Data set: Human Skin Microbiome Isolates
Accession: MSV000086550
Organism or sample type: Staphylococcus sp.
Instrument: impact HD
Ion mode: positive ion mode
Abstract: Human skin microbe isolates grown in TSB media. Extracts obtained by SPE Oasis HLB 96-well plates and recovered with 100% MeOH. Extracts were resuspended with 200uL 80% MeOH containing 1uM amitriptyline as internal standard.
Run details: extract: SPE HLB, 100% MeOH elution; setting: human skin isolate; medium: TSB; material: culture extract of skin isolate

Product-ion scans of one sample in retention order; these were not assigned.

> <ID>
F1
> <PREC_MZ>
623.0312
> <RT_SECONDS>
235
#Mass,rel_int
189.065,15
269.922,6
289.930,7
290.914,5
329.948,5
331.943,13
351.951,9
393.962,24
413.970,14
415.966,14
455.982,20
457.978,6
475.990,23
477.985,38
540.003,100
541.004,10
558.015,30
623.031,90

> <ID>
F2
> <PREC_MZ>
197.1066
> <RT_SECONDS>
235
#Mass,rel_int
70.026,44
72.042,15
98.026,37
98.941,12
100.042,11
116.954,8
124.082,52
130.971,7
137.043,11
137.076,6
141.111,14
149.081,6
153.040,11
154.048,100
155.055,6
169.110,38
183.072,9
197.108,26

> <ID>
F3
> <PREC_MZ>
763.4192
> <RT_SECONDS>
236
#Mass,rel_int
70.027,11
86.024,10
86.061,15
120.050,10
129.072,8
155.054,8
171.051,9
183.127,9
188.081,10
189.065,100
190.068,12
229.136,18
244.112,7
263.124,22
360.182,19
488.245,7
601.334,11
737.421,7

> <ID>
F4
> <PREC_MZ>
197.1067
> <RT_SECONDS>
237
#Mass,rel_int
70.027,33
72.042,10
93.036,9
95.051,8
98.026,30
98.941,15
100.043,9
107.054,9
116.956,9
124.082,48
124.989,8
137.040,10
141.112,19
153.038,20
154.047,100
169.109,30
195.090,8
197.107,29

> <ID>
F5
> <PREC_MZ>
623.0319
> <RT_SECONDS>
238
#Mass,rel_int
86.024,5
171.052,5
189.064,32
289.929,7
331.943,12
351.950,9
353.947,5
393.962,25
413.971,17
415.965,16
455.982,21
457.979,7
475.989,23
477.985,38
540.004,100
541.005,10
558.015,35
623.032,95

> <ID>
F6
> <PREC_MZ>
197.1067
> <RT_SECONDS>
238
#Mass,rel_int
70.027,49
72.041,18
92.984,8
98.026,55
98.941,14
100.041,14
109.043,6
110.040,6
111.996,8
116.954,10
124.081,66
137.042,9
141.111,18
153.040,13
154.047,100
169.108,33
180.078,8
197.106,52

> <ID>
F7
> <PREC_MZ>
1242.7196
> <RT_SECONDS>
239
#Mass,rel_int
189.065,13
360.183,17
380.153,21
426.301,14
488.244,21
493.241,19
573.336,19
601.333,51
602.336,13
606.325,13
771.443,15
789.416,60
790.431,16
884.531,19
941.557,14
1054.639,35
1055.635,15
1242.720,100

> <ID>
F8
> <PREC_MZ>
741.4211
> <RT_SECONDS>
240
#Mass,rel_int
86.061,2
183.126,4
211.124,3
227.099,12
231.152,4
255.096,52
256.100,8
283.094,100
284.097,17
380.152,89
381.155,22
382.159,3
441.302,2
465.244,9
466.248,3
493.240,22
494.243,8
606.328,4

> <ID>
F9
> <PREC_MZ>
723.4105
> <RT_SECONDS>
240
#Mass,rel_int
70.027,9
86.061,10
120.050,10
129.073,9
155.055,8
171.052,8
183.126,7
189.065,38
227.098,14
229.137,13
255.096,57
256.100,8
283.093,100
284.097,15
351.192,8
380.152,72
381.154,17
493.241,11

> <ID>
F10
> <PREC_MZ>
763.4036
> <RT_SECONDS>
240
#Mass,rel_int
120.049,3
189.064,7
255.096,3
283.094,7
364.210,6
380.151,7
381.156,3
463.284,20
464.287,4
551.248,3
618.328,4
646.323,8
647.328,3
664.333,17
665.337,6
745.393,13
746.396,6
763.403,100

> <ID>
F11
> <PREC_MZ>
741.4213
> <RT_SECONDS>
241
#Mass,rel_int
86.060,3
183.126,4
211.124,3
227.099,12
231.151,4
255.096,52
256.100,9
283.093,100
284.096,18
285.100,2
380.152,85
381.155,21
382.158,3
465.244,7
466.247,2
493.240,19
494.243,7
606.328,3

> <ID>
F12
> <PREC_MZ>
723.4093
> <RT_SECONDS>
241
#Mass,rel_int
70.026,10
86.062,20
120.050,23
127.057,12
129.072,18
155.055,12
171.052,19
183.126,11
189.065,60
227.089,11
229.136,16
255.096,48
256.100,11
263.125,11
283.093,100
284.097,19
380.152,66
381.155,20
